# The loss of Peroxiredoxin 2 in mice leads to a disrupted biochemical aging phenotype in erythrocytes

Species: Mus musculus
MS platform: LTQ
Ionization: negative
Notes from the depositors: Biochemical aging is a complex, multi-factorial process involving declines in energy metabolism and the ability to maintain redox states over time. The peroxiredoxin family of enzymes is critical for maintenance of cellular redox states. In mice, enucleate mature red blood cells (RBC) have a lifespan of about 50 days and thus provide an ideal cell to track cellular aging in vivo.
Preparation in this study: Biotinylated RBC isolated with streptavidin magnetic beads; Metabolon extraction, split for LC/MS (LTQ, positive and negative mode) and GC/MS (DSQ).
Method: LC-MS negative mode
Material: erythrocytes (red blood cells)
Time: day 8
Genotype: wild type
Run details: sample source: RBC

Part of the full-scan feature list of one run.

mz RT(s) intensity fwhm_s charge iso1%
398.7 253 1.3e3 5 - -
479.7 253 1.1e3 8 - -
455.2 253 9.6e2 3 - -
312.5 254 4.3e3 5 - -
418.3 254 3.7e3 12 - -
311.4 254 2.4e3 5 - -
524.5 254 1.6e3 7 - -
354.9 254 1.0e3 5 - -
343.9 254 9.7e2 3 - -
501.4 254 1.5e3 6 - -
442.8 254 1.2e3 16 - -
564.6 254 1.2e3 2 - -
504.3 254 1.1e3 6 - -
436.6 254 1.1e3 8 - -
502.2 254 5.1e3 5 - -
242.3 254 2.5e3 11 - -
456.5 254 1.9e3 2 1 49
365.2 254 1.7e3 1 1 39
272.3 254 1.5e3 1 - -
414.3 254 1.5e3 5 - -
460.8 254 1.5e3 3 - -
434.6 254 1.1e3 6 - -
473.8 254 1.0e3 3 - -
452.0 254 1.0e3 5 - -
482.6 255 1.5e3 6 - -
331.5 255 1.2e3 4 - -
307.1 255 1.1e3 4 - -
369.6 255 1.0e3 6 - -
306.3 255 1.0e3 5 - -
363.1 255 1.8e3 5 - -
395.8 255 1.4e3 10 - -
466.6 255 1.3e3 4 - -
475.0 255 1.2e3 5 - -
563.7 255 1.1e3 3 - -
546.4 255 1.0e3 2 - -
251.7 256 1.2e3 5 - -
435.6 256 1.1e3 6 - -
253.1 256 1.1e4 2 - -
228.2 256 3.6e3 5 - -
345.4 256 1.6e3 7 - -
303.5 256 1.6e3 5 - -
524.0 256 1.5e3 11 - -
503.2 256 1.4e3 6 - -
441.6 256 1.3e3 6 - -
439.8 256 1.3e3 5 - -
392.1 256 1.3e3 3 - -
382.6 256 1.1e3 3 - -
499.4 256 1.0e3 5 - -
372.8 257 1.9e3 13 - -
193.1 257 1.7e3 3 - -
355.3 257 1.0e3 3 - -
289.0 257 1.0e3 3 - -
197.1 257 4.1e3 3 - -
267.0 257 2.6e3 6 - -
478.7 257 1.1e3 10 - -
308.5 257 1.1e3 5 - -
352.6 257 1.1e3 2 - -
517.3 257 1.0e3 6 - -
486.4 257 1.0e3 2 - -
368.0 258 1.3e3 6 - -
361.3 258 1.0e3 2 - -
370.6 258 2.3e3 10 1 35
264.7 258 1.6e3 4 - -
309.3 258 1.3e3 5 - -
484.8 258 1.2e3 9 - -
345.8 258 1.1e3 4 - -
492.4 258 9.8e2 2 - -
480.3 258 9.8e2 6 - -
407.7 259 1.7e3 8 - -
473.0 259 1.5e3 2 - -
291.1 259 1.2e3 5 - -
381.0 259 1.1e3 4 - -
434.7 259 1.1e3 2 - -
127.2 259 3.6e3 6 - -
263.1 259 1.4e3 2 - -
507.0 259 1.2e3 5 - -
493.4 259 1.0e3 3 - -
234.1 259 1.0e3 6 - -
437.9 259 2.0e3 2 - -
392.5 259 1.9e3 11 - -
501.6 259 1.6e3 3 - -
376.8 259 1.5e3 6 - -
353.7 259 1.4e3 2 - -
477.0 259 1.1e3 5 - -
519.4 259 9.8e2 9 - -
417.3 260 2.3e3 3 - -
398.4 260 1.9e3 4 - -
419.0 260 1.6e3 3 - -
376.0 260 1.2e3 9 - -
416.2 261 3.9e3 4 - -
384.7 261 1.9e3 9 - -
470.3 261 1.5e3 3 - -
300.6 261 1.4e3 4 - -
362.8 261 1.3e3 4 - -
302.9 261 1.2e3 3 - -
419.5 261 1.1e3 3 - -
553.8 261 1.0e3 3 - -
394.4 261 9.6e2 4 - -
332.6 261 2.0e3 5 - -
272.6 261 1.7e3 6 - -
560.8 261 1.4e3 5 - -
585.0 261 1.3e3 4 - -
526.4 261 1.3e3 3 - -
378.8 261 1.2e3 9 - -
339.3 261 1.2e3 10 - -
496.1 261 1.2e3 4 - -
374.5 261 1.1e3 3 - -
216.1 261 1.1e3 16 - -
266.3 261 1.1e3 5 - -
518.2 261 9.9e2 9 - -
298.3 262 1.2e3 3 - -
372.2 262 1.1e3 7 - -
335.7 262 1.1e3 3 - -
403.5 262 1.0e3 3 - -
321.6 262 9.7e2 8 - -
313.3 262 2.5e3 3 - -
270.4 262 2.4e3 3 - -
248.1 262 2.1e3 3 - -
502.0 262 2.0e3 7 1 39
944.5 262 1.8e3 3 - -
448.1 262 1.4e3 9 - -
264.2 262 1.4e3 6 - -
477.6 262 1.4e3 7 - -
353.1 262 1.2e3 6 - -
586.1 262 1.2e3 2 - -
436.9 262 1.2e3 10 - -
618.8 262 1.1e3 3 - -
322.7 262 1.1e3 3 - -
525.3 262 9.9e2 9 - -
538.9 262 9.8e2 4 - -
420.4 263 1.3e3 5 - -
369.4 263 1.1e3 4 - -
493.7 263 1.0e3 5 - -
603.9 263 9.5e2 2 - -
512.2 263 9.6e3 2 1 33
250.2 263 2.5e3 4 - -
564.5 263 1.5e3 4 - -
601.7 263 1.2e3 5 - -
348.7 263 1.2e3 10 - -
236.4 263 1.2e3 4 - -
413.7 263 1.1e3 4 - -
535.4 263 9.7e2 3 - -
310.4 263 9.6e2 5 - -
350.4 264 2.1e3 4 - -
399.3 264 1.6e3 3 - -
623.3 264 1.0e3 4 - -
435.6 264 1.0e3 5 - -
449.9 264 1.0e3 6 - -
461.4 264 1.0e3 4 - -
624.2 264 9.9e2 6 - -
242.4 264 4.4e3 5 - -
259.1 264 1.6e3 4 - -
641.1 264 1.3e3 3 1 61
287.3 264 1.2e3 6 - -
398.3 264 1.0e3 5 - -
541.0 264 9.7e2 4 - -
374.9 265 3.9e3 2 - -
427.2 265 1.2e3 3 - -
447.0 265 1.1e3 11 - -
501.3 265 1.1e3 5 - -
478.0 265 1.1e3 2 - -
625.3 265 9.7e2 2 - -
272.9 265 2.5e3 4 - -
329.9 265 1.8e3 3 - -
436.6 265 1.2e3 3 - -
326.6 265 1.1e3 7 - -
370.0 265 1.1e3 4 - -
377.8 265 9.7e2 3 - -
350.8 265 9.5e2 2 - -
500.5 265 1.6e3 5 - -
454.7 265 1.4e3 8 - -
568.7 265 1.4e3 2 - -
280.3 265 1.3e3 2 - -
400.1 265 1.1e3 4 - -
415.3 265 1.1e3 5 - -
459.5 265 1.1e3 7 - -
489.5 265 1.1e3 7 - -
584.4 265 9.9e2 7 - -
324.5 265 9.8e2 5 - -
542.5 265 9.8e2 6 - -
520.2 265 9.6e2 5 - -
457.3 265 9.5e2 2 - -
251.8 265 9.5e2 2 - -
206.2 266 4.9e3 2 - -
479.7 266 1.9e3 3 - -
434.4 266 1.7e3 7 - -
429.2 266 1.4e3 7 - -
673.0 266 1.3e3 3 - -
414.7 266 1.3e3 4 - -
583.3 266 1.1e3 3 - -
456.6 266 1.1e3 6 - -
562.6 266 1.0e3 3 - -
445.2 266 9.6e2 3 - -
418.3 266 3.2e3 8 - -
524.4 266 1.8e3 11 - -
343.0 266 1.2e3 5 - -
426.6 266 1.0e3 3 - -
394.6 266 1.0e3 5 - -
243.0 267 4.9e3 34 - -
418.5 267 3.9e3 8 - -
